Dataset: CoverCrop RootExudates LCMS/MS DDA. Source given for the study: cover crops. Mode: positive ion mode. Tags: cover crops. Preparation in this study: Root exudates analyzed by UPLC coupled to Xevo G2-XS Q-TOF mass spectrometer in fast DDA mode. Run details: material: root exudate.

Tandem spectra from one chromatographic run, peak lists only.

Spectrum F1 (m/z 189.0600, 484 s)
77.0406 | 3%
78.0480 | 4%
115.0513 | 3%
115.0579 | 3%
127.0537 | 16%
128.0639 | 100%
129.0648 | 7%
131.0854 | 8%
141.0792 | 2%
143.0832 | 9%
148.1184 | 2%
152.0568 | 2%
159.1173 | 2%
171.0839 | 28%
172.0773 | 3%
172.0865 | 5%
172.0960 | 3%
175.1241 | 2%

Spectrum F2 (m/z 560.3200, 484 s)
103.0433 | 88%
133.0878 | 43%
133.0984 | 28%
175.0954 | 29%
223.1405 | 39%
271.1411 | 30%
292.2037 | 25%
334.1854 | 30%
335.2251 | 23%
349.1743 | 22%
405.3018 | 22%
473.2876 | 52%
475.3145 | 32%
477.7766 | 24%
488.3040 | 40%
512.8682 | 22%
542.8489 | 25%
560.3260 | 100%

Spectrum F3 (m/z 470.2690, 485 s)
125.0644 | 4%
182.1590 | 3%
204.0171 | 4%
268.2648 | 100%
269.2603 | 3%
269.2723 | 4%
271.1818 | 3%
313.3221 | 11%
313.3368 | 9%
314.3191 | 6%
347.1497 | 3%
351.2678 | 4%
360.0173 | 12%
387.1606 | 3%
388.1779 | 3%
397.1758 | 8%
406.0768 | 5%
470.2707 | 10%

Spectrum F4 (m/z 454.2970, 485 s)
55.0572 | 2%
87.0881 | 2%
100.1104 | 2%
175.1525 | 2%
207.1786 | 2%
268.2634 | 26%
268.2770 | 11%
269.2682 | 100%
269.2904 | 4%
270.2743 | 23%
271.2772 | 12%
363.2529 | 3%
367.2456 | 3%
369.1332 | 3%
384.2255 | 6%
387.1840 | 3%
413.2020 | 2%
437.2887 | 2%

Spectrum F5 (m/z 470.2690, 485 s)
109.0674 | 10%
131.0896 | 8%
137.1032 | 10%
198.1399 | 9%
268.2586 | 86%
268.2714 | 100%
269.2658 | 32%
269.2867 | 12%
313.3178 | 32%
347.1557 | 9%
351.2648 | 10%
360.0277 | 9%
366.2850 | 12%
387.0778 | 8%
388.1649 | 8%
411.2032 | 8%
435.2441 | 9%
470.2713 | 15%

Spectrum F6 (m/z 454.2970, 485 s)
81.0697 | 3%
112.1161 | 4%
127.0786 | 4%
265.1484 | 3%
268.2642 | 32%
269.2700 | 100%
270.2655 | 13%
270.2766 | 8%
271.2721 | 13%
271.2908 | 6%
288.2128 | 3%
309.0195 | 6%
324.1497 | 4%
329.0959 | 3%
350.2341 | 3%
409.2769 | 3%
413.2087 | 6%
414.2667 | 4%

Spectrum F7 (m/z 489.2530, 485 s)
191.1494 | 22%
222.0193 | 100%
229.1666 | 20%
266.1394 | 19%
268.2602 | 89%
268.2720 | 86%
269.2682 | 23%
286.1415 | 27%
317.1551 | 19%
348.1552 | 62%
348.1694 | 34%
348.1825 | 23%
349.1355 | 20%
349.1557 | 33%
390.1252 | 29%
407.2961 | 26%
446.2806 | 30%
472.2986 | 57%

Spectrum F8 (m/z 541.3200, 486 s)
136.0596 | 41%
200.0818 | 44%
209.1256 | 57%
270.2019 | 42%
341.1468 | 38%
403.7331 | 34%
409.3107 | 41%
410.2915 | 47%
418.1552 | 37%
441.8022 | 54%
442.8050 | 34%
473.2950 | 45%
473.3169 | 100%
483.2433 | 35%
501.2032 | 44%
501.2829 | 70%
506.3190 | 34%
537.9170 | 44%

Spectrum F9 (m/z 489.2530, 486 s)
137.0655 | 21%
197.1048 | 27%
197.1392 | 29%
222.0200 | 46%
222.0299 | 53%
239.0994 | 30%
251.1575 | 29%
273.1260 | 28%
283.2414 | 46%
287.0627 | 24%
291.1664 | 27%
292.7872 | 23%
348.1523 | 58%
348.1667 | 49%
384.1909 | 22%
426.2253 | 23%
454.2988 | 30%
489.2500 | 100%

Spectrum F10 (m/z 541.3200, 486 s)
101.0984 | 85%
140.0811 | 80%
206.0462 | 58%
211.0923 | 63%
219.1406 | 69%
262.1898 | 64%
279.1560 | 72%
280.2025 | 79%
289.1266 | 74%
305.1592 | 80%
348.2000 | 98%
355.0914 | 61%
393.2140 | 66%
414.1969 | 63%
446.3408 | 63%
500.2695 | 61%
523.2261 | 98%
524.3802 | 100%

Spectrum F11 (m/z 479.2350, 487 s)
102.0572 | 29%
123.0892 | 28%
155.1134 | 31%
161.1354 | 30%
238.1247 | 52%
263.2055 | 32%
282.2031 | 31%
353.2339 | 28%
353.2905 | 27%
353.8698 | 32%
363.2101 | 28%
379.1050 | 28%
392.2881 | 28%
433.2678 | 36%
433.2954 | 43%
443.2764 | 30%
452.2107 | 100%
461.3138 | 60%

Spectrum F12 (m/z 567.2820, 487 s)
114.0543 | 8%
190.1340 | 8%
223.1098 | 8%
254.2216 | 8%
263.0895 | 9%
265.1053 | 8%
284.2242 | 16%
370.2674 | 11%
413.1371 | 8%
419.2125 | 8%
453.7368 | 8%
456.2074 | 8%
467.2953 | 9%
481.1788 | 12%
521.2879 | 16%
532.2366 | 14%
549.4042 | 26%
567.2884 | 100%

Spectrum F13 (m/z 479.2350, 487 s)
83.0979 | 53%
135.0842 | 53%
138.0605 | 35%
154.0966 | 44%
223.1404 | 66%
258.1994 | 88%
269.0966 | 43%
325.3015 | 35%
340.2002 | 38%
398.1229 | 41%
398.2093 | 38%
423.1606 | 45%
423.2534 | 81%
428.1349 | 40%
447.2557 | 75%
448.8050 | 37%
461.2718 | 100%
461.3057 | 49%

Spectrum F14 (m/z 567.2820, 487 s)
126.1351 | 21%
217.1230 | 15%
235.1434 | 19%
254.1070 | 12%
263.1363 | 14%
284.2303 | 13%
367.3357 | 20%
392.1743 | 18%
409.2181 | 12%
489.2990 | 14%
502.7374 | 13%
504.3093 | 14%
520.7451 | 13%
527.3002 | 33%
528.3049 | 19%
535.2379 | 13%
550.2650 | 13%
567.2850 | 100%

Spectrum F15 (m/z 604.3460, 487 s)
87.0464 | 68%
103.0415 | 100%
131.0704 | 80%
133.0874 | 50%
175.1030 | 88%
191.1116 | 53%
211.1935 | 39%
279.1568 | 67%
291.1971 | 35%
321.2347 | 89%
326.0410 | 66%
335.2265 | 43%
399.1123 | 35%
401.2052 | 56%
525.2928 | 36%
586.1573 | 38%
587.3553 | 61%
604.3372 | 71%

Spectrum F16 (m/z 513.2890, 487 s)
116.0784 | 52%
139.0753 | 53%
159.1195 | 72%
203.1077 | 51%
211.1595 | 48%
257.1536 | 42%
263.0965 | 46%
281.1928 | 64%
323.6740 | 43%
329.6972 | 82%
345.1358 | 65%
368.2807 | 53%
370.2019 | 100%
443.2817 | 64%
453.2705 | 78%
473.3112 | 52%
475.3145 | 69%
496.2528 | 44%

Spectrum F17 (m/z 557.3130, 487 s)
133.0860 | 44%
145.0841 | 47%
151.1480 | 46%
153.1355 | 53%
211.1574 | 100%
218.0842 | 59%
227.1078 | 44%
275.1513 | 69%
299.2479 | 52%
316.1892 | 54%
357.2141 | 49%
405.0928 | 63%
428.2196 | 52%
453.3004 | 52%
459.3366 | 54%
460.2137 | 47%
476.2950 | 66%
516.2759 | 49%

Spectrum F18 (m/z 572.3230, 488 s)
132.0921 | 35%
193.1259 | 36%
205.1664 | 53%
207.0641 | 85%
259.1451 | 51%
308.1616 | 43%
328.1344 | 69%
366.2662 | 78%
379.1923 | 41%
454.1332 | 35%
471.2604 | 77%
483.1731 | 44%
485.2151 | 38%
517.3182 | 78%
531.2717 | 100%
533.2581 | 35%
554.3003 | 96%
555.4132 | 56%

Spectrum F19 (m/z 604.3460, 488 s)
103.0362 | 41%
103.0462 | 35%
131.0721 | 39%
133.0809 | 35%
133.0893 | 32%
163.1183 | 41%
175.0939 | 33%
191.0953 | 35%
193.0960 | 44%
291.1977 | 66%
315.1997 | 41%
335.2205 | 34%
356.0825 | 32%
453.1587 | 44%
490.3506 | 33%
523.2598 | 37%
563.2770 | 100%
586.2802 | 49%

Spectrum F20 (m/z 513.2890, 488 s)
113.0977 | 61%
117.1402 | 52%
141.0760 | 67%
147.0854 | 52%
160.1243 | 75%
163.1031 | 58%
175.1169 | 67%
187.1246 | 64%
207.1476 | 84%
259.1894 | 58%
345.1290 | 63%
383.1944 | 69%
383.3036 | 59%
384.3077 | 52%
409.2254 | 100%
453.2679 | 56%
472.2167 | 55%
495.2926 | 59%

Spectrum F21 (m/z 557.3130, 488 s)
123.0844 | 52%
149.1066 | 52%
189.1322 | 48%
200.1134 | 70%
279.0990 | 47%
299.6893 | 46%
307.0080 | 49%
337.0552 | 44%
383.1796 | 47%
387.1192 | 49%
401.2561 | 59%
440.2547 | 47%
496.3097 | 68%
506.4346 | 56%
515.3728 | 89%
522.3035 | 100%
540.3032 | 49%
540.3349 | 75%

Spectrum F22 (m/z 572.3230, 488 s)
114.0943 | 100%
151.1121 | 34%
221.1218 | 35%
230.0603 | 42%
275.0945 | 34%
326.1524 | 44%
350.8513 | 55%
355.0380 | 35%
376.2873 | 58%
403.1101 | 47%
408.2948 | 32%
471.7691 | 58%
479.2585 | 42%
531.3513 | 37%
532.2550 | 37%
533.3134 | 50%
553.4447 | 39%
555.2355 | 36%

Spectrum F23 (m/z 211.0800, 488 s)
123.0472 | 6%
129.0712 | 8%
142.0783 | 6%
153.0701 | 45%
165.1365 | 9%
167.0859 | 24%
168.0921 | 25%
168.1039 | 10%
169.0964 | 8%
170.0952 | 12%
181.0726 | 11%
182.1065 | 7%
193.0947 | 10%
193.1058 | 11%
195.0941 | 9%
196.0874 | 100%
196.0948 | 44%
197.0946 | 9%

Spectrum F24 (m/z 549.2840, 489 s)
156.0751 | 8%
192.1531 | 9%
225.1143 | 13%
263.1385 | 7%
265.1253 | 9%
279.1758 | 9%
357.6813 | 7%
358.2116 | 10%
380.9721 | 15%
407.3132 | 7%
466.7478 | 8%
475.7514 | 10%
499.3541 | 8%
531.3535 | 7%
532.3138 | 22%
532.3575 | 7%
544.4266 | 7%
549.2842 | 100%

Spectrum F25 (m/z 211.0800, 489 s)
97.0064 | 10%
141.0787 | 11%
142.0752 | 10%
153.0702 | 35%
153.0779 | 21%
154.0688 | 14%
154.0801 | 15%
155.0943 | 17%
168.0875 | 14%
168.0973 | 20%
169.1016 | 11%
178.0780 | 10%
181.0688 | 16%
193.0693 | 13%
193.1090 | 9%
195.0817 | 14%
196.0914 | 100%
197.0827 | 8%

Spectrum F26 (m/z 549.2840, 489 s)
123.0834 | 77%
133.0990 | 51%
159.0876 | 51%
219.1029 | 57%
278.1344 | 100%
291.2334 | 52%
307.2452 | 46%
327.1576 | 45%
328.1690 | 44%
360.2245 | 44%
375.2562 | 39%
388.2211 | 47%
441.3471 | 64%
449.2237 | 44%
450.2512 | 40%
494.2047 | 49%
525.0107 | 51%
531.2012 | 40%

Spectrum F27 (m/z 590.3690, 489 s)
89.0567 | 14%
133.0853 | 100%
165.1028 | 22%
173.0963 | 13%
177.1105 | 35%
177.1202 | 24%
191.1191 | 21%
205.1151 | 15%
221.1387 | 25%
235.1363 | 31%
237.1431 | 15%
237.1551 | 18%
291.1927 | 76%
292.1959 | 14%
349.1315 | 15%
427.0522 | 22%
573.3602 | 58%
590.3667 | 64%

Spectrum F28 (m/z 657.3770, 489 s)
95.0878 | 42%
213.1169 | 46%
291.1920 | 62%
308.1736 | 43%
335.7202 | 94%
363.1786 | 53%
387.2539 | 47%
457.2202 | 52%
471.2047 | 42%
493.3547 | 100%
532.3427 | 72%
571.6052 | 60%
612.2883 | 63%
622.3123 | 53%
629.3394 | 65%
631.2914 | 43%
638.3353 | 46%
640.4023 | 68%

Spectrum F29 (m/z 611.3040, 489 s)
117.0930 | 4%
131.0816 | 3%
158.9680 | 3%
191.1781 | 4%
203.1458 | 4%
243.1717 | 5%
295.1695 | 3%
301.1835 | 4%
305.0915 | 4%
343.0993 | 4%
355.1308 | 4%
375.2092 | 4%
392.3076 | 4%
423.2406 | 3%
483.3252 | 4%
522.7198 | 3%
527.2983 | 3%
611.3102 | 100%

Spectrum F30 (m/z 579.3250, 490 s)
177.1112 | 8%
185.1290 | 7%
232.1442 | 7%
246.1330 | 14%
283.1005 | 8%
286.0578 | 9%
289.1372 | 10%
293.7107 | 8%
297.0444 | 8%
298.1390 | 8%
379.1342 | 9%
394.1554 | 12%
440.2203 | 7%
516.2191 | 13%
538.3434 | 10%
543.2876 | 8%
570.2753 | 7%
579.3306 | 100%

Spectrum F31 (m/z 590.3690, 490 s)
89.0630 | 48%
133.0856 | 65%
133.0927 | 51%
177.1155 | 38%
177.1256 | 32%
191.1190 | 33%
205.1268 | 25%
217.1236 | 41%
235.1410 | 28%
265.1884 | 21%
291.1902 | 40%
291.2022 | 100%
292.2003 | 27%
293.2232 | 21%
419.2345 | 32%
573.3625 | 63%
573.3843 | 36%
574.3688 | 41%

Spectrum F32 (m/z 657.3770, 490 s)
158.0989 | 51%
359.1055 | 40%
387.8263 | 37%
410.2087 | 37%
413.1343 | 57%
487.2698 | 38%
496.3367 | 35%
523.3444 | 37%
531.6913 | 85%
558.3310 | 35%
568.9458 | 72%
592.2901 | 38%
608.3299 | 38%
611.2969 | 100%
611.3163 | 45%
613.3139 | 38%
639.3016 | 53%
639.3666 | 38%

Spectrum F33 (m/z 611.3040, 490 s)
126.0941 | 71%
185.0871 | 34%
208.0794 | 60%
328.1761 | 33%
347.1779 | 49%
351.1603 | 29%
369.0968 | 41%
375.2365 | 40%
389.2300 | 29%
408.2338 | 56%
428.1875 | 45%
438.1724 | 39%
488.3740 | 28%
512.3212 | 71%
551.2953 | 33%
570.3402 | 100%
594.2812 | 29%
602.9692 | 31%

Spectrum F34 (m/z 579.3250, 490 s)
123.0867 | 4%
142.0648 | 4%
191.1084 | 4%
207.0622 | 4%
207.1997 | 6%
212.1159 | 4%
235.1267 | 5%
238.1140 | 4%
271.2084 | 6%
289.1399 | 5%
290.1471 | 6%
368.2560 | 4%
405.2072 | 6%
409.2665 | 5%
539.2657 | 5%
561.3141 | 5%
562.3757 | 7%
579.3210 | 100%

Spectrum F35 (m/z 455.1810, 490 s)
95.0874 | 36%
112.0185 | 34%
121.1052 | 82%
149.0289 | 39%
149.1037 | 45%
187.0825 | 51%
189.1660 | 34%
191.1129 | 38%
202.0961 | 45%
239.1391 | 34%
246.1673 | 37%
249.1486 | 41%
255.1633 | 46%
329.1047 | 34%
385.2025 | 74%
397.1983 | 100%
415.2450 | 44%
419.3487 | 68%

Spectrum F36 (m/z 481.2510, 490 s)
142.9552 | 15%
149.1394 | 12%
165.0852 | 13%
166.1700 | 16%
229.0795 | 14%
262.1412 | 14%
332.1455 | 13%
367.1588 | 13%
377.2228 | 14%
377.2337 | 12%
378.1980 | 26%
383.1551 | 14%
383.2583 | 19%
429.2596 | 16%
436.3294 | 13%
441.1494 | 37%
441.1796 | 17%
481.2560 | 100%

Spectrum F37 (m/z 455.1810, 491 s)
123.0824 | 56%
197.0967 | 79%
197.1329 | 40%
201.1392 | 100%
220.1844 | 39%
226.1036 | 72%
241.1587 | 38%
259.1717 | 38%
266.1032 | 50%
281.1660 | 72%
374.2324 | 43%
382.2458 | 64%
397.2052 | 84%
397.2188 | 70%
419.2838 | 38%
437.2693 | 44%
438.2198 | 46%
448.8812 | 53%

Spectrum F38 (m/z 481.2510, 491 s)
83.0878 | 40%
129.0752 | 32%
132.1061 | 37%
159.1148 | 38%
211.1260 | 40%
212.0627 | 47%
247.1354 | 43%
269.0150 | 42%
351.1323 | 44%
388.2227 | 41%
393.3062 | 35%
397.2827 | 41%
401.2350 | 100%
422.2694 | 35%
426.2744 | 64%
435.3455 | 62%
451.2194 | 39%
454.1159 | 34%

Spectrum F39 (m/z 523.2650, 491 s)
121.0693 | 15%
175.1155 | 10%
207.1395 | 14%
211.0933 | 11%
211.1082 | 11%
383.0999 | 12%
391.1991 | 26%
411.7445 | 16%
434.1913 | 11%
461.3353 | 17%
482.2539 | 15%
482.2983 | 20%
483.2186 | 13%
483.2433 | 21%
483.3137 | 11%
483.3322 | 16%
505.2800 | 15%
523.2615 | 100%

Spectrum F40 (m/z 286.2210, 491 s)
91.0544 | 48%
119.0861 | 100%
123.0886 | 38%
123.1187 | 46%
131.0823 | 35%
134.1120 | 33%
137.0962 | 32%
161.1375 | 80%
171.0901 | 36%
173.1277 | 87%
174.1346 | 45%
181.0602 | 33%
185.1363 | 52%
190.1723 | 55%
217.1333 | 75%
241.0950 | 33%
241.2052 | 34%
269.2309 | 53%

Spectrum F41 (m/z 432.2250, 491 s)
100.0794 | 87%
148.1289 | 90%
179.1803 | 58%
182.0435 | 62%
195.1138 | 62%
235.0662 | 55%
243.2108 | 68%
251.1285 | 100%
263.1720 | 50%
283.1588 | 90%
305.2242 | 60%
315.2027 | 83%
337.2151 | 60%
346.1265 | 62%
356.2349 | 60%
371.2634 | 72%
388.2175 | 50%
391.2167 | 53%

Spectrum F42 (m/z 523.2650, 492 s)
97.1051 | 38%
107.0897 | 46%
165.1718 | 39%
211.1080 | 39%
215.1555 | 34%
255.1750 | 41%
279.1609 | 35%
281.1470 | 32%
333.0729 | 33%
441.2951 | 39%
451.2809 | 34%
453.3125 | 73%
476.3745 | 60%
477.2678 | 53%
482.2532 | 50%
495.3250 | 50%
505.2744 | 100%
505.3496 | 65%

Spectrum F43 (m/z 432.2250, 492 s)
86.0640 | 52%
114.0977 | 60%
138.1023 | 85%
139.0739 | 48%
191.1091 | 79%
229.0700 | 62%
241.1580 | 78%
245.1121 | 53%
335.0724 | 70%
344.2284 | 60%
344.2926 | 92%
345.2516 | 85%
350.8619 | 82%
378.1512 | 100%
391.2042 | 92%
392.1462 | 60%
415.2292 | 68%
415.2503 | 72%

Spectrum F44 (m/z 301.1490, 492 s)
119.0853 | 13%
155.0825 | 17%
171.0839 | 22%
175.0730 | 27%
183.1249 | 16%
187.1180 | 25%
189.0879 | 29%
195.1205 | 18%
213.0978 | 16%
215.1067 | 19%
220.2065 | 17%
227.1089 | 100%
238.1646 | 14%
239.1821 | 21%
241.1250 | 13%
265.1642 | 50%
266.1578 | 13%
283.1722 | 19%

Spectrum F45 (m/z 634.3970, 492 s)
87.0489 | 22%
133.0836 | 50%
177.1119 | 71%
235.1350 | 39%
237.1522 | 23%
291.2016 | 100%
391.1743 | 20%
393.1411 | 22%
399.2612 | 22%
423.2882 | 31%
447.1350 | 29%
476.9238 | 39%
524.3457 | 22%
604.3079 | 23%
617.2372 | 26%
617.3877 | 69%
617.4212 | 26%
618.4022 | 19%

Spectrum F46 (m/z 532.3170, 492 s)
87.0501 | 100%
117.0754 | 58%
149.0956 | 66%
175.0811 | 61%
219.1369 | 85%
228.1527 | 98%
266.0993 | 64%
291.1844 | 60%
304.2274 | 76%
315.1947 | 60%
373.2007 | 71%
386.3443 | 67%
399.2083 | 79%
433.2131 | 64%
473.1598 | 76%
476.3093 | 81%
493.1765 | 78%
515.3185 | 76%

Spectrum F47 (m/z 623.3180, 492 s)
208.1180 | 6%
254.1352 | 14%
255.1403 | 11%
290.2286 | 6%
297.0582 | 7%
310.0923 | 6%
323.1555 | 6%
437.6513 | 8%
450.3405 | 9%
562.7702 | 7%
565.1688 | 7%
565.2465 | 8%
605.3497 | 6%
605.4845 | 9%
606.2935 | 6%
606.3287 | 22%
607.2951 | 7%
623.3270 | 100%

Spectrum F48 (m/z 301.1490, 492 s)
95.0894 | 24%
143.0861 | 39%
159.1152 | 21%
169.0971 | 21%
169.1039 | 20%
171.0868 | 17%
175.0837 | 44%
189.0902 | 49%
195.1180 | 17%
209.0947 | 18%
213.0908 | 32%
227.1058 | 60%
227.1157 | 58%
239.1886 | 20%
243.1986 | 19%
250.1308 | 19%
265.1588 | 100%
283.1692 | 24%

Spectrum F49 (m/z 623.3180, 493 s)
111.0869 | 17%
230.1749 | 13%
269.1204 | 13%
299.1723 | 24%
345.2200 | 24%
377.2718 | 18%
378.2336 | 12%
396.3032 | 16%
396.3364 | 12%
422.2323 | 14%
430.1600 | 12%
475.3497 | 12%
498.4295 | 14%
502.1291 | 13%
524.2538 | 13%
539.2830 | 13%
583.7050 | 13%
623.3199 | 100%

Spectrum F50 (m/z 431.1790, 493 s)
143.0508 | 25%
149.1036 | 51%
155.0709 | 62%
170.0958 | 49%
180.1078 | 33%
181.1087 | 35%
189.0177 | 26%
207.0710 | 26%
265.1374 | 53%
279.2032 | 36%
303.0760 | 97%
303.0881 | 100%
303.1000 | 29%
317.1368 | 56%
371.2191 | 27%
372.1885 | 27%
389.2448 | 31%
391.2226 | 32%

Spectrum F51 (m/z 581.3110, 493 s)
118.0762 | 59%
133.1053 | 73%
136.1286 | 92%
204.0393 | 52%
274.1272 | 52%
299.0766 | 89%
374.2182 | 61%
379.1593 | 47%
430.1884 | 67%
501.0302 | 78%
517.3959 | 62%
521.8708 | 58%
535.2760 | 52%
541.2722 | 86%
563.2971 | 53%
563.3152 | 100%
564.3290 | 68%
566.6793 | 52%

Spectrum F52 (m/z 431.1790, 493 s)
127.0865 | 48%
155.0674 | 62%
164.0382 | 26%
189.0171 | 42%
195.0723 | 22%
235.0791 | 46%
251.1290 | 48%
286.2405 | 26%
303.0833 | 66%
303.0991 | 26%
304.0936 | 31%
317.1401 | 100%
327.1121 | 23%
333.2413 | 23%
371.2210 | 23%
390.2060 | 36%
391.2484 | 23%
413.2062 | 40%

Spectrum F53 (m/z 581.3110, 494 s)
105.0655 | 47%
139.1123 | 38%
149.0206 | 48%
174.0414 | 100%
189.1299 | 59%
231.1100 | 43%
312.1170 | 40%
317.1971 | 38%
323.1734 | 79%
404.1209 | 45%
410.3173 | 39%
434.1972 | 41%
486.2170 | 41%
515.9013 | 93%
563.3287 | 41%
564.2957 | 49%
564.3487 | 53%
574.1954 | 43%

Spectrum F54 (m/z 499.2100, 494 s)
96.9916 | 59%
169.0578 | 65%
177.1157 | 72%
203.1064 | 57%
209.0970 | 60%
214.0894 | 55%
217.0470 | 100%
220.1592 | 71%
281.1238 | 57%
346.9628 | 53%
365.2736 | 71%
365.8635 | 53%
373.2314 | 57%
397.1919 | 64%
441.2290 | 74%
452.1529 | 62%
481.2949 | 78%
481.3790 | 60%

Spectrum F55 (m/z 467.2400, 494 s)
78.0455 | 14%
136.0604 | 15%
142.9503 | 12%
153.1416 | 20%
182.1389 | 17%
185.0726 | 22%
197.0755 | 14%
261.1262 | 26%
271.1690 | 14%
281.1568 | 14%
287.2054 | 20%
352.2285 | 14%
416.1744 | 18%
421.2938 | 20%
426.1845 | 17%
427.2062 | 23%
435.2322 | 31%
467.2388 | 100%

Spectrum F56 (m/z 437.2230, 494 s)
106.0826 | 43%
123.0737 | 37%
161.1003 | 47%
165.1046 | 37%
190.0931 | 43%
225.1704 | 35%
233.1639 | 48%
246.1985 | 37%
283.1762 | 39%
295.1304 | 34%
295.1430 | 32%
307.1874 | 54%
323.1924 | 33%
331.2710 | 40%
349.2167 | 50%
364.2917 | 35%
420.3872 | 37%
437.2169 | 100%

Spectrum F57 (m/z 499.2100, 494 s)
121.0740 | 43%
127.0783 | 43%
159.0892 | 44%
190.1523 | 41%
207.0803 | 47%
293.2221 | 53%
325.2207 | 46%
327.1476 | 67%
333.9865 | 64%
362.1179 | 43%
371.0813 | 48%
375.2668 | 56%
417.2612 | 57%
430.1846 | 49%
441.2273 | 100%
455.2511 | 42%
463.2284 | 47%
481.2939 | 80%

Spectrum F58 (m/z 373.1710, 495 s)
93.0764 | 32%
117.0712 | 26%
135.0839 | 38%
197.9724 | 29%
206.0109 | 30%
209.1577 | 24%
213.0976 | 41%
233.1757 | 25%
255.1911 | 39%
267.0028 | 100%
267.0135 | 57%
268.0009 | 26%
274.0799 | 29%
275.1809 | 49%
303.1879 | 48%
332.2475 | 35%
355.1959 | 56%
356.3079 | 81%

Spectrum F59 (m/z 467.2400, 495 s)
81.0879 | 36%
83.0924 | 82%
161.0552 | 100%
163.1581 | 40%
165.0507 | 37%
182.1222 | 57%
189.1710 | 80%
252.1680 | 43%
253.1726 | 40%
261.0748 | 87%
278.1431 | 37%
281.1583 | 37%
289.2134 | 47%
313.1834 | 44%
327.2769 | 38%
377.2997 | 58%
427.2271 | 37%
436.2460 | 70%

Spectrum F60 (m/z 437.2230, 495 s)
119.0858 | 77%
153.0943 | 57%
182.0942 | 53%
187.1306 | 81%
228.1309 | 60%
240.1573 | 77%
245.1523 | 79%
263.1945 | 62%
273.1879 | 53%
308.1724 | 72%
363.2372 | 100%
391.2079 | 68%
391.7490 | 57%
393.9725 | 77%
397.2254 | 68%
397.3043 | 81%
401.2981 | 53%
419.2489 | 87%

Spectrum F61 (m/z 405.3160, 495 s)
70.0778 | 15%
163.1118 | 42%
163.1233 | 12%
175.1122 | 11%
178.1280 | 10%
191.1004 | 25%
191.1102 | 39%
209.1644 | 10%
219.1025 | 36%
223.1373 | 36%
241.1897 | 17%
241.1986 | 12%
251.1281 | 100%
255.1596 | 14%
265.1457 | 16%
302.2300 | 35%
323.2751 | 13%
388.2899 | 10%

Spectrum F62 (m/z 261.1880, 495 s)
93.0708 | 88%
93.0798 | 50%
107.0838 | 50%
108.0883 | 45%
121.1030 | 76%
133.1013 | 35%
133.1063 | 52%
135.1189 | 81%
145.0968 | 58%
147.1194 | 92%
189.1285 | 41%
201.1575 | 35%
202.1669 | 50%
217.1663 | 36%
234.1308 | 40%
235.1489 | 36%
243.2153 | 93%
247.0584 | 100%

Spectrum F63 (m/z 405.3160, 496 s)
109.1073 | 10%
121.1004 | 10%
147.0920 | 9%
191.1096 | 28%
205.1213 | 9%
219.0974 | 19%
223.1319 | 32%
223.1491 | 19%
250.1880 | 9%
251.1175 | 15%
251.1324 | 100%
255.1065 | 12%
255.1478 | 11%
265.1155 | 19%
265.1484 | 14%
297.1568 | 17%
362.2046 | 10%
388.2549 | 15%

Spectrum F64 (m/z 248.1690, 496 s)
91.0555 | 62%
93.0713 | 77%
121.1125 | 71%
133.1010 | 57%
142.0661 | 87%
148.1199 | 64%
161.0997 | 93%
161.1140 | 64%
161.1429 | 59%
163.0957 | 57%
174.1367 | 100%
176.1518 | 57%
179.1600 | 61%
192.1776 | 55%
214.1051 | 77%
219.1197 | 93%
233.1212 | 72%
248.1666 | 72%

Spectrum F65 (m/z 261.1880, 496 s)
105.0690 | 33%
131.0837 | 28%
131.0912 | 74%
133.1050 | 39%
145.1030 | 24%
153.0226 | 34%
187.1564 | 49%
189.0665 | 29%
189.1357 | 89%
203.0894 | 36%
231.0842 | 29%
234.1017 | 28%
246.1216 | 64%
247.0571 | 100%
247.0681 | 91%
247.1297 | 29%
247.1473 | 28%
259.0695 | 42%

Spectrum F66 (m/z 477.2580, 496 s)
160.0641 | 86%
161.1010 | 59%
263.1461 | 94%
301.1409 | 62%
308.1508 | 74%
309.1609 | 92%
314.1628 | 68%
372.1102 | 64%
379.2029 | 80%
387.9030 | 67%
396.1007 | 86%
402.2247 | 65%
432.2122 | 100%
436.2238 | 68%
437.2368 | 70%
437.2674 | 64%
459.2757 | 88%
460.3128 | 92%

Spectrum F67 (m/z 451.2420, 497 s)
93.0738 | 27%
120.0868 | 36%
145.0681 | 51%
167.9944 | 40%
175.0099 | 25%
199.0628 | 44%
244.0928 | 33%
247.0782 | 27%
262.0982 | 27%
264.0699 | 27%
292.1386 | 26%
307.1677 | 40%
365.2009 | 26%
369.0147 | 34%
406.2234 | 27%
411.1887 | 33%
411.2045 | 55%
411.2173 | 100%

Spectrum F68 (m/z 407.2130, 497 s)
83.0872 | 41%
93.0698 | 49%
122.1112 | 46%
137.0988 | 48%
139.1259 | 44%
140.0793 | 41%
164.1629 | 41%
206.0921 | 46%
207.1234 | 47%
221.0939 | 72%
227.1903 | 56%
241.1627 | 44%
247.1374 | 54%
251.1309 | 52%
305.2108 | 47%
323.1692 | 81%
348.2369 | 100%
376.2159 | 52%

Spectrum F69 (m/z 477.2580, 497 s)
113.1088 | 8%
155.0824 | 14%
161.1344 | 6%
185.1003 | 7%
254.1275 | 6%
262.2558 | 11%
285.1843 | 8%
289.2642 | 8%
306.0916 | 6%
316.1830 | 6%
319.1322 | 6%
323.1713 | 6%
349.1479 | 7%
375.2144 | 10%
387.2267 | 7%
441.2587 | 16%
459.3411 | 6%
477.2647 | 100%

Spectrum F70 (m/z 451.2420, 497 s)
109.1037 | 21%
123.1250 | 26%
137.1058 | 34%
181.0923 | 18%
205.1263 | 25%
240.0731 | 37%
268.2647 | 18%
268.2768 | 50%
307.0377 | 18%
351.1793 | 18%
355.1682 | 60%
361.1699 | 32%
411.1850 | 19%
411.2121 | 100%
415.2884 | 20%
416.2900 | 31%
433.2194 | 18%
434.3475 | 19%

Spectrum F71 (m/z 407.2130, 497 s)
109.0998 | 51%
114.0948 | 43%
157.0997 | 44%
215.1018 | 73%
251.1863 | 59%
257.1554 | 48%
261.1562 | 57%
269.1389 | 54%
275.1687 | 44%
307.2574 | 74%
319.7234 | 57%
321.1328 | 49%
325.2068 | 48%
362.1738 | 79%
375.2054 | 100%
375.2157 | 61%
389.7396 | 66%
390.2834 | 62%

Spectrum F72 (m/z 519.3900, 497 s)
121.0918 | 40%
158.0783 | 48%
227.0920 | 59%
248.1071 | 44%
251.1732 | 48%
252.1712 | 41%
255.1812 | 55%
271.2483 | 37%
281.1982 | 41%
305.1386 | 41%
325.1878 | 49%
333.2536 | 35%
382.1716 | 38%
391.0612 | 60%
461.2247 | 40%
475.3063 | 58%
511.5727 | 36%
519.3862 | 100%

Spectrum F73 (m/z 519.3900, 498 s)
115.0536 | 45%
135.0774 | 44%
211.1200 | 41%
212.1252 | 37%
235.1307 | 43%
299.1320 | 35%
303.1755 | 42%
309.1366 | 52%
338.3142 | 34%
422.2650 | 39%
466.3022 | 39%
473.1830 | 52%
479.2072 | 37%
479.2755 | 100%
479.2884 | 80%
487.2766 | 36%
502.2952 | 60%
502.3214 | 36%

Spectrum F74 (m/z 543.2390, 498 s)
156.1810 | 34%
213.1977 | 36%
232.0737 | 37%
322.2473 | 36%
360.7494 | 46%
396.2529 | 42%
403.2917 | 45%
421.2606 | 42%
445.0763 | 44%
447.3060 | 43%
463.0931 | 59%
480.3620 | 80%
485.2640 | 100%
500.2980 | 36%
503.2361 | 61%
508.3128 | 73%
525.2910 | 38%
527.3461 | 54%
